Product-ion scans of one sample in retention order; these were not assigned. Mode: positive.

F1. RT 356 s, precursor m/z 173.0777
mz,intensity
74.9311,5
103.0729,5
105.0677,8
131.0301,6
131.9765,6
140.0911,5
150.0100,22
156.0592,7
170.0864,8
173.0778,100

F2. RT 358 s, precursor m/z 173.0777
mz,intensity
84.9977,9
113.9512,8
122.0186,8
131.9327,12
132.0062,22
146.0373,9
146.0712,8
149.9795,8
150.0142,44
173.0763,100

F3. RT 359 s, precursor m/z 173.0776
mz,intensity
90.9038,7
95.0492,7
95.0848,6
128.9177,6
132.0033,10
150.0110,24
155.1077,10
167.9431,6
168.9974,7
173.0770,100

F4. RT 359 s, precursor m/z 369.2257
mz,intensity
125.0211,26
137.0572,13
179.1022,14
191.1387,9
193.1210,11
235.1686,15
281.1769,11
367.2092,25
367.2615,16
369.2249,100

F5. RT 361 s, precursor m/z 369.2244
mz,intensity
125.0211,31
137.0557,23
167.0663,22
179.0661,20
181.0776,26
199.0468,20
239.0919,36
367.2129,55
367.2570,20
369.2253,100

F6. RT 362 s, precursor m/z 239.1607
mz,intensity
81.0297,12
151.0691,13
164.0836,17
177.0913,11
181.1047,16
182.9959,14
189.8784,15
200.1195,11
208.1102,14
239.1615,100

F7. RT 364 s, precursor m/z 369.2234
mz,intensity
125.0230,25
139.0313,24
151.0717,29
179.1071,23
211.0597,17
221.1027,21
225.1074,30
281.1765,20
367.2089,25
369.2248,100

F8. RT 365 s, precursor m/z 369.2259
mz,intensity
125.0276,15
151.0715,18
167.0641,24
261.2434,15
267.1525,15
269.1381,20
293.2118,13
321.1224,13
367.2110,56
369.2292,100

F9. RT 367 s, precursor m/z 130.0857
mz,intensity
85.0645,16
86.0971,16
87.0927,14
91.0095,10
101.0179,15
102.0896,13
110.9738,7
113.0615,14
113.9639,10
130.0842,100

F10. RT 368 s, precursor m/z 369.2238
mz,intensity
125.0184,42
193.1156,17
207.0950,21
213.0734,15
253.1010,16
330.9749,15
353.1999,19
367.2238,24
367.2609,17
369.2253,100

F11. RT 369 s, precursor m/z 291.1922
mz,intensity
169.0941,10
193.1884,9
197.1510,9
233.0352,9
249.1439,12
253.1373,12
255.2055,9
277.1721,10
284.9554,9
291.1894,100

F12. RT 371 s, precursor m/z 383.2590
mz,intensity
97.0486,6
109.0275,12
193.0983,7
248.1147,6
254.1535,6
282.0406,6
343.0509,8
360.9981,7
381.2458,51
383.2585,100

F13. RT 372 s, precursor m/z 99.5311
mz,intensity
77.9977,10
87.0018,48
88.0230,18
96.0088,100
97.0139,17
97.0357,27
97.0527,13

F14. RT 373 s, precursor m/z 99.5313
mz,intensity
83.0864,14
87.0045,13
88.0234,52
96.0101,100
97.0140,22
97.0275,29

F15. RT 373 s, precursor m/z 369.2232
mz,intensity
125.0177,19
137.0577,27
151.0715,17
179.1042,18
211.0941,18
255.1194,14
324.9997,18
367.1873,18
367.2115,19
369.2231,100

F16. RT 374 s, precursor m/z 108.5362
mz,intensity
87.0068,48
92.0495,39
96.0084,100
105.0142,41

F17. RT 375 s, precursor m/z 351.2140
mz,intensity
135.0401,15
136.0506,13
181.0497,12
193.0867,12
209.0788,25
235.0971,15
291.1972,12
333.2114,14
349.1991,42
351.2125,100

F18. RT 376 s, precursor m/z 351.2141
mz,intensity
81.0702,35
120.0105,16
209.0814,42
210.0816,19
223.0911,33
235.0900,18
237.1112,20
249.1309,16
349.1991,50
351.2171,100

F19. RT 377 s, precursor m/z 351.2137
mz,intensity
209.0558,9
209.0784,26
221.1566,15
223.0986,9
235.0917,11
277.1868,7
291.1956,10
349.1409,7
349.1985,27
351.2143,100

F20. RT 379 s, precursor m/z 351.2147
mz,intensity
77.0042,10
125.0205,15
209.0525,10
209.0811,11
211.0836,9
235.0922,9
235.1249,9
305.2085,9
349.1979,43
351.2134,100

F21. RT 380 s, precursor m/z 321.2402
mz,intensity
89.0515,7
107.0816,13
109.1001,9
276.1559,8
287.2132,8
302.9807,8
307.2170,7
319.1948,19
319.2276,61
321.2401,100

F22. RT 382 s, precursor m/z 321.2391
mz,intensity
97.0665,12
107.0723,14
228.9006,7
251.0454,6
252.0050,6
261.1398,7
277.0961,5
301.2917,6
319.2259,43
321.2398,100

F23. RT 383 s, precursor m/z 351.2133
mz,intensity
139.0327,8
209.0781,26
210.0849,8
235.0988,24
249.1804,10
291.1906,10
331.3151,11
332.2217,8
349.1997,31
351.2135,100

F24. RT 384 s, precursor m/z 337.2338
mz,intensity
94.0385,12
123.0397,11
125.0211,11
139.0353,10
155.0110,10
249.1837,12
287.1202,11
291.1962,15
335.2190,100
337.2309,73

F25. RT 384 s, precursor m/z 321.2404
mz,intensity
121.1004,7
163.0389,5
197.1383,5
209.9470,4
247.9799,5
265.0915,4
292.1789,6
300.1967,7
319.2216,20
321.2404,100

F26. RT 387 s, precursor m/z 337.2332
mz,intensity
125.0197,15
187.0210,11
195.0654,12
249.1783,16
265.1302,21
301.2606,10
319.2836,11
335.1888,28
335.2194,64
337.2344,100

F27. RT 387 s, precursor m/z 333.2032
mz,intensity
81.0663,6
85.0609,6
113.0662,7
149.0558,14
179.0202,5
221.1077,5
221.1496,5
279.2330,12
331.1836,9
333.2031,100

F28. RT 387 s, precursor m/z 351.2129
mz,intensity
151.0990,16
167.0254,18
179.0676,18
183.0619,12
209.0765,37
235.0241,12
235.0875,27
263.1597,12
349.1930,25
351.2135,100

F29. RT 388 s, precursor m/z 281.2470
mz,intensity
81.0710,24
96.0886,21
97.1027,26
107.0893,19
110.0721,19
149.0255,27
185.1573,28
211.0240,22
263.2368,24
281.2504,100

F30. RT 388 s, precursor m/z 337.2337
mz,intensity
105.0218,7
206.1385,7
249.1808,12
265.1322,9
277.1807,7
291.1906,9
327.3871,9
335.2202,78
335.3021,7
337.2339,100

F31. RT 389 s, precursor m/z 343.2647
mz,intensity
85.1020,14
95.0159,30
95.0487,17
117.0405,18
173.0970,18
323.2413,23
325.2607,61
326.2589,22
341.2560,47
343.2659,100

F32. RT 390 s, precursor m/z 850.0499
mz,intensity
563.9732,6
675.9895,9
807.9976,100
808.9998,21
832.1132,5
850.0476,48

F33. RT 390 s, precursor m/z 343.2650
mz,intensity
77.0037,33
95.0139,26
109.1001,24
231.1381,15
324.2369,15
325.2569,50
326.2603,25
327.2618,40
341.2506,100
343.2655,59

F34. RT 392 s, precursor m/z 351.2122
mz,intensity
99.9861,10
179.0654,20
221.1508,23
277.1725,14
291.1941,11
313.2302,12
333.3107,11
337.7051,12
349.2012,46
351.2157,100

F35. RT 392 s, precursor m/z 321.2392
mz,intensity
195.1267,2
208.1181,2
244.0724,2
245.1844,2
251.1690,2
264.9989,2
303.2166,2
310.7211,2
319.2240,25
321.2401,100

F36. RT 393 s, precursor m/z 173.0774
mz,intensity
84.9613,8
99.0763,7
107.0169,12
114.0925,12
130.0028,7
149.9413,30
150.0131,17
160.0954,8
170.0719,11
173.0772,100

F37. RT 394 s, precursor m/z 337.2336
mz,intensity
109.0253,6
137.0571,7
179.1037,9
207.1300,6
235.1642,5
277.1759,5
319.2405,7
320.2308,7
335.2184,93
337.2343,100

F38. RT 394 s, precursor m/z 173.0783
mz,intensity
75.0425,11
84.9555,12
131.9274,11
140.0771,10
149.0034,16
149.9175,9
149.9419,15
150.0125,45
154.0832,11
173.0807,100

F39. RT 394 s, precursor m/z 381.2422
mz,intensity
95.0863,5
109.0287,4
229.0107,5
229.0997,5
246.1395,6
336.2619,5
343.1609,5
356.1564,5
379.2130,6
381.2395,100

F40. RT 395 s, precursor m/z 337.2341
mz,intensity
125.0165,9
130.9998,9
154.0206,9
164.0740,9
248.1870,9
272.1129,9
319.2273,10
321.2302,9
335.2202,60
337.2336,100

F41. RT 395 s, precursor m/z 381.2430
mz,intensity
249.1480,5
276.8500,6
304.9154,7
315.0006,7
318.0719,6
329.1709,6
364.9886,7
367.2080,6
379.2276,7
381.2409,100

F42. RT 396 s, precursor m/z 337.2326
mz,intensity
165.0873,18
207.0516,11
235.1703,17
249.1830,18
263.1777,14
291.1918,14
305.2104,15
335.1768,13
335.2169,89
337.2341,100

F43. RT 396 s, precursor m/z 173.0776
mz,intensity
84.9532,7
132.0010,10
132.9600,5
149.9260,5
149.9445,6
149.9961,6
150.0187,24
152.0840,8
169.1152,7
173.0797,100

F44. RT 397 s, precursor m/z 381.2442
mz,intensity
83.0868,6
155.0314,7
175.0997,11
249.1421,7
287.0840,7
294.1872,7
306.9503,6
313.1999,9
339.1126,7
381.2427,100

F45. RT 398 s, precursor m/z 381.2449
mz,intensity
181.9252,8
187.0840,7
232.9380,7
238.0068,7
283.0779,11
309.0067,7
342.7554,7
354.1920,7
365.2480,14
381.2451,100

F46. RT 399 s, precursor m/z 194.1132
mz,intensity
109.1059,18
123.1219,23
135.0440,22
164.1008,18
170.0866,19
177.1629,29
178.1106,17
182.0742,16
189.0454,24
194.1139,100

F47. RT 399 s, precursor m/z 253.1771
mz,intensity
158.0653,13
161.0375,14
165.0838,13
165.1651,13
170.0033,16
187.0312,18
231.1355,13
234.0603,14
235.2084,16
253.1768,100

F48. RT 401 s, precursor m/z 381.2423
mz,intensity
105.0328,5
124.9595,7
151.0467,5
191.0234,6
213.0770,4
221.1342,5
290.1770,5
319.2117,5
324.2513,4
381.2443,100

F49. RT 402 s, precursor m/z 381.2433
mz,intensity
79.0196,5
108.9852,6
110.0680,6
218.0300,6
264.0458,5
293.0511,7
353.6872,5
379.0222,6
379.2253,7
381.2415,100

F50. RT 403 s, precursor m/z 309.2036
mz,intensity
137.0585,20
159.0729,15
165.0869,15
193.1137,15
209.1122,16
251.2020,15
275.1891,16
293.2169,22
307.1917,19
309.2012,100

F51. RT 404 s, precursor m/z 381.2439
mz,intensity
117.0337,8
185.0364,4
224.1133,5
267.9807,6
270.8813,5
306.0740,6
322.1465,5
344.1173,5
365.2421,6
381.2390,100

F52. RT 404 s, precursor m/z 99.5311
mz,intensity
79.0177,25
87.0055,45
88.0043,24
88.0229,100
90.9474,43
96.0074,81
96.9996,20
97.0278,49

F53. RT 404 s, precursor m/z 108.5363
mz,intensity
86.0082,30
95.0127,46
96.0103,100
98.0136,46
105.0010,14

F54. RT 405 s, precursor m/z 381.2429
mz,intensity
111.0822,5
165.0676,6
185.0445,5
192.0439,5
200.1013,5
241.1363,5
251.1782,8
252.1176,6
365.2283,7
381.2443,100

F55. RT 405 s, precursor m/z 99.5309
mz,intensity
78.9987,13
79.0173,18
87.0061,11
87.0721,20
88.0220,14
96.0094,100
96.9734,10
97.0272,58

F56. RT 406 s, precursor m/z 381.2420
mz,intensity
83.0854,4
150.9714,6
185.0952,5
188.9819,4
211.9496,4
310.9178,4
321.7383,4
338.2375,4
367.2667,4
381.2414,100

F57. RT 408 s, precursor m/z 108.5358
mz,intensity
87.0022,46
96.0101,100
96.0927,22
98.0091,50

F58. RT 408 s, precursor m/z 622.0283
mz,intensity
267.9439,6
309.2070,7
321.2401,10
322.2445,7
337.2325,8
351.2038,6
393.9662,6
477.9836,6
540.0059,17
622.0284,100

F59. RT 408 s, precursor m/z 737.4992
mz,intensity
184.0703,5
237.1116,4
401.1282,6
456.1562,5
623.0994,5
733.5046,4
734.5674,5
735.0620,5
735.5645,4
737.5060,100

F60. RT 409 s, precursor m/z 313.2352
mz,intensity
95.0519,12
97.0642,11
111.0782,13
149.0611,12
279.2288,52
293.2128,19
294.2128,10
297.2402,23
311.2560,20
313.2332,100

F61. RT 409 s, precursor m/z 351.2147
mz,intensity
89.0621,10
122.0338,11
183.0495,13
195.0666,15
279.1558,13
289.1819,11
291.1982,12
299.9059,11
335.2820,12
351.2159,100

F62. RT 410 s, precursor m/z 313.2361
mz,intensity
95.0809,8
141.1321,10
149.0602,12
275.2044,8
279.2319,44
281.2524,9
295.2232,24
297.2419,17
311.2169,8
313.2333,100

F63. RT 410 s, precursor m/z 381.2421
mz,intensity
89.0637,6
139.1501,7
184.1223,6
291.6844,7
307.1611,6
309.1681,6
333.2545,7
337.2259,8
379.2433,11
381.2436,100

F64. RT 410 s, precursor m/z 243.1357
mz,intensity
85.1016,13
107.0870,11
121.0974,12
140.9983,13
150.9723,12
167.0241,16
209.1026,11
209.1876,12
225.1824,11
243.1327,100

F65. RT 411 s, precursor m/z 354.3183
mz,intensity
95.0166,40
137.0555,46
179.0702,38
183.0638,47
239.1684,34
331.3006,100
332.3039,43
335.2795,38
352.2131,42
354.3177,84

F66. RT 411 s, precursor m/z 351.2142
mz,intensity
83.0875,22
125.0198,28
153.0514,27
169.0593,21
195.0600,20
221.0711,34
335.2465,19
335.2815,47
349.1926,23
351.2137,100

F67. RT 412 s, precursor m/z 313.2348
mz,intensity
237.1925,6
279.2299,31
280.2343,7
281.2483,7
293.2048,9
295.2239,23
297.2462,22
311.2182,14
311.2568,10
313.2348,100

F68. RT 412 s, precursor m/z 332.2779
mz,intensity
95.0837,58
99.0790,88
107.0864,63
119.0833,60
135.1175,67
149.0580,57
209.1911,62
280.2354,54
281.2499,60
295.2338,100

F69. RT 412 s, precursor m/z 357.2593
mz,intensity
137.0585,11
192.0855,9
323.2358,14
332.3089,15
340.2492,14
341.2524,26
355.2452,29
355.2843,9
355.3187,14
357.2563,100

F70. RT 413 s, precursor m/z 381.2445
mz,intensity
142.1556,6
200.0748,6
223.1659,7
242.1582,7
293.2619,7
352.1894,7
359.1751,9
360.1349,8
379.3079,6
381.2425,100

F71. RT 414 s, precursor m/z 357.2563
mz,intensity
245.1535,6
295.1864,7
297.2487,8
323.2502,12
339.2347,7
341.2496,28
355.2117,10
355.2462,22
355.3271,10
357.2608,100

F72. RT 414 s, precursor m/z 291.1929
mz,intensity
99.1177,11
124.9974,12
125.0481,10
151.0924,16
153.0123,14
162.0362,11
172.0931,11
238.0977,11
239.1183,14
291.1944,100

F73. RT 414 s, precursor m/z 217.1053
mz,intensity
128.0311,20
153.0262,15
160.0605,18
170.0452,18
176.1014,17
179.0517,16
179.1212,17
181.1641,19
211.0104,16
217.1040,100

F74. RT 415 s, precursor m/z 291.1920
mz,intensity
80.9496,10
130.0674,12
191.0137,12
211.0510,14
241.1093,12
249.1788,11
265.0344,14
269.1404,11
281.2023,12
291.1894,100

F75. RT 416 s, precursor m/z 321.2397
mz,intensity
187.0274,3
303.2222,4
307.2069,4
319.2224,64
321.2397,100

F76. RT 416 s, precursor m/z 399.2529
mz,intensity
253.1457,20
269.1494,17
291.2066,17
299.1634,19
337.1017,27
345.8381,18
379.3112,100
397.2365,29
397.3243,64
399.2480,65

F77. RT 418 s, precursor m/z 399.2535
mz,intensity
125.0245,16
239.1521,15
311.1997,15
339.1972,12
355.0710,12
379.3161,50
380.3122,29
397.2420,25
397.3392,30
399.2562,100

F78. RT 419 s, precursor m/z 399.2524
mz,intensity
101.0647,10
149.0114,10
276.1620,11
288.1860,11
311.2077,17
379.3109,55
380.3102,24
397.2336,11
397.3267,13
399.2524,100

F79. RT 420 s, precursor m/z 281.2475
mz,intensity
85.0546,7
99.0484,8
109.1026,10
128.0919,11
135.1116,9
141.1251,14
199.1601,8
220.1347,10
263.2397,12
281.2503,100

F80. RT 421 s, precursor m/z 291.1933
mz,intensity
79.0522,10
141.0870,10
177.1247,11
209.0645,11
214.1399,11
225.0131,12
233.1597,10
245.1678,11
252.7391,10
291.1892,100

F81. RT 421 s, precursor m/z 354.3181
mz,intensity
117.0745,20
131.0876,21
137.0586,26
139.1490,19
279.1617,22
311.2253,19
331.3040,43
332.3020,27
350.3112,21
354.3175,100

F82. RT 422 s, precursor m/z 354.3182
mz,intensity
101.8793,16
149.1006,16
267.1965,16
289.1267,16
313.2661,18
315.6758,17
331.3093,22
332.3126,19
335.2765,30
354.3169,100

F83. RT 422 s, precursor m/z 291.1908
mz,intensity
151.0971,12
165.0466,10
200.8882,13
207.0941,11
214.0916,11
221.1468,12
233.0261,13
245.9767,10
268.0989,10
291.1930,100

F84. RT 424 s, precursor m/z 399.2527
mz,intensity
79.9878,12
121.0634,19
167.0661,21
283.1537,14
297.1717,14
340.0092,13
379.3124,38
397.2436,15
397.3258,43
399.2483,100

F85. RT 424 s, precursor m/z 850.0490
mz,intensity
675.9773,10
807.9999,100
808.9905,18
810.0215,5
810.0626,4
850.0503,32

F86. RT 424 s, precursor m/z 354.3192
mz,intensity
95.0177,19
117.0713,13
125.0187,19
279.1531,22
331.3037,49
332.3044,19
335.2799,27
349.3127,17
352.2153,27
354.3174,100

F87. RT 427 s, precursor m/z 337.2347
mz,intensity
125.0175,6
149.0568,4
195.1030,7
221.1113,5
235.1590,6
237.1392,5
249.1431,4
249.1832,6
335.2208,14
337.2347,100

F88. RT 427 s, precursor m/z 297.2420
mz,intensity
85.0637,15
95.0841,18
99.0437,14
137.0950,17
203.1786,15
279.2315,100
280.2386,38
281.2438,15
295.2224,16
297.2386,86

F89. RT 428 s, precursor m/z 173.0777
mz,intensity
83.0513,9
95.0858,11
117.0857,6
122.0199,8
131.9287,12
132.0051,11
149.9400,17
150.0117,11
166.9758,9
173.0784,100

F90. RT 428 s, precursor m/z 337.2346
mz,intensity
125.0189,8
137.0574,5
193.1205,6
195.1009,5
221.1534,5
249.1777,8
291.1898,4
319.2213,5
335.2173,19
337.2350,100

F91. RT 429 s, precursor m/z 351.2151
mz,intensity
113.0765,16
143.8831,13
195.0593,16
243.1572,14
261.1353,29
331.2993,19
333.3106,22
349.1702,14
349.2028,16
351.2147,100

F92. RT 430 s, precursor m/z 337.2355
mz,intensity
125.0217,8
193.0869,5
207.1351,6
221.1135,8
235.1627,9
249.1780,23
252.1659,5
319.2281,8
335.2204,21
337.2346,100

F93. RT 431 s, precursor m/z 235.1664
mz,intensity
133.0323,11
140.9819,14
146.0673,11
156.1836,9
179.1094,22
211.1284,12
221.1245,14
223.0758,20
231.0907,18
235.1692,100

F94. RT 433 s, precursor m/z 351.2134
mz,intensity
140.0827,13
181.0481,34
235.1741,21
263.1691,15
288.9389,14
311.2020,15
325.7425,13
331.3037,20
349.2071,21
351.2131,100

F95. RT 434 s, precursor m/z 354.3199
mz,intensity
125.0221,12
147.0864,16
169.0403,11
183.0557,14
193.0835,11
293.2125,12
314.2970,12
331.3006,100
332.3060,23
354.3193,85

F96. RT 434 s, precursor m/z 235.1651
mz,intensity
164.0933,15
179.0206,13
194.0316,14
202.1283,18
217.9213,18
224.1069,13
226.0374,13
231.0888,19
233.1041,13
235.1684,100

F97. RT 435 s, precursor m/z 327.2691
mz,intensity
95.0166,28
141.0734,11
212.0135,13
219.2210,11
259.2151,11
291.1655,11
293.2106,25
311.2194,11
315.2332,12
327.2670,100

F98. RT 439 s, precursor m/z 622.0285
mz,intensity
210.9173,4
242.2856,10
319.2202,5
321.2375,10
331.9502,6
335.0030,4
337.2307,13
475.9867,5
540.0019,5
622.0278,100

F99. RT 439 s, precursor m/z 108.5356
mz,intensity
87.0044,100
88.0053,8
96.0087,37
98.0119,27

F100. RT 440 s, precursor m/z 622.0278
mz,intensity
242.2820,8
247.9310,4
274.9306,4
321.2418,13
322.2369,5
335.2228,4
337.2332,7
338.2414,5
351.2123,4
622.0256,100

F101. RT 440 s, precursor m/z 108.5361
mz,intensity
79.0513,25
86.0041,34
87.0049,40
95.0151,48
96.0107,100
97.8591,19
98.0143,38
99.0761,19

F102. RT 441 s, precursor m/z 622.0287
mz,intensity
242.2816,5
246.9201,6
309.9585,6
321.2340,15
337.2353,13
353.2401,7
540.0055,10
558.0184,11
619.3633,12
622.0253,100

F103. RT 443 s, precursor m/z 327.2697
mz,intensity
77.0058,19
79.0536,18
95.0154,13
131.0509,13
183.0686,13
213.0711,15
266.1082,17
285.2779,14
325.2792,28
327.2735,100

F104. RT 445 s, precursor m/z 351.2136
mz,intensity
75.0241,25
117.0753,25
171.0056,22
195.0658,25
263.1238,21
304.2067,19
308.2203,37
331.3033,47
344.8717,21
351.2131,100

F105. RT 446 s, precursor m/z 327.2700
mz,intensity
78.9874,10
83.0880,14
95.0153,57
131.0001,10
157.1024,13
168.1135,10
195.1384,10
325.1758,13
325.2748,29
327.2703,100

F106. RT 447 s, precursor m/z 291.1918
mz,intensity
89.0607,6
107.0418,5
183.0728,5
221.1265,8
224.1195,6
264.0929,7
269.9458,7
273.2196,5
275.2579,9
291.1936,100

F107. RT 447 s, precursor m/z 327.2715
mz,intensity
77.0044,17
85.1021,15
95.0152,25
130.1337,14
272.1016,17
293.2009,21
310.3152,15
324.9917,16
325.2738,25
327.2711,100

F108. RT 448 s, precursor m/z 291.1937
mz,intensity
112.0891,5
133.0364,5
138.0674,5
210.9432,6
257.9180,5
267.0611,7
275.2487,5
276.0973,6
279.1877,6
291.1936,100

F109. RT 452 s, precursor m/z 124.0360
mz,intensity
84.9480,100
96.0799,100
102.9671,92
115.9644,71

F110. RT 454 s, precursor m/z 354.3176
mz,intensity
75.0271,35
77.0055,26
117.0734,40
131.0894,24
135.0826,16
313.2922,23
331.3008,56
332.2440,16
349.3188,19
354.3216,100

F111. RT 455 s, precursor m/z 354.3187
mz,intensity
75.0246,10
93.0364,9
117.0760,26
131.0873,24
139.0385,15
187.1172,11
331.3040,57
332.3069,13
349.3108,18
354.3179,100

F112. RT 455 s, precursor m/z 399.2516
mz,intensity
199.0704,53
215.0737,22
227.0670,22
283.2598,28
299.1609,22
379.3063,38
380.3194,29
397.2396,19
397.2964,50
399.2514,100

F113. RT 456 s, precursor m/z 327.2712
mz,intensity
95.0179,11
98.9810,10
149.0106,14
151.1446,13
153.0452,13
189.0495,9
226.0949,11
227.1306,14
312.2993,10
327.2706,100

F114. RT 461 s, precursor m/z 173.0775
mz,intensity
76.9256,9
112.9935,8
132.0025,16
144.0016,8
149.9267,9
150.0113,31
166.9467,8
167.9525,13
169.9582,11
173.0782,100

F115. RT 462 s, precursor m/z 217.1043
mz,intensity
121.0959,11
138.1001,12
160.0906,12
177.0896,11
181.0278,13
186.0958,13
194.0371,13
199.0966,13
204.1179,13
217.1048,100

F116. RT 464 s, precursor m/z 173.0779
mz,intensity
99.0039,7
131.9293,8
136.9320,7
150.0171,34
150.0594,10
153.0321,8
155.1397,7
160.9870,10
161.0500,8
173.0774,100

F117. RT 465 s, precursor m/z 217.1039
mz,intensity
97.9678,9
159.0805,11
175.0148,10
183.0176,10
189.0421,11
190.1036,9
195.0154,10
204.1179,17
214.0787,9
217.1030,100

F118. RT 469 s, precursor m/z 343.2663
mz,intensity
77.0077,9
95.0848,10
145.0305,11
263.1541,10
295.2061,11
301.1424,34
301.2204,12
327.2690,11
341.2494,100
343.2651,20

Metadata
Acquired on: maXis
Run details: run type: blank
Data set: CalTech murine model autism study
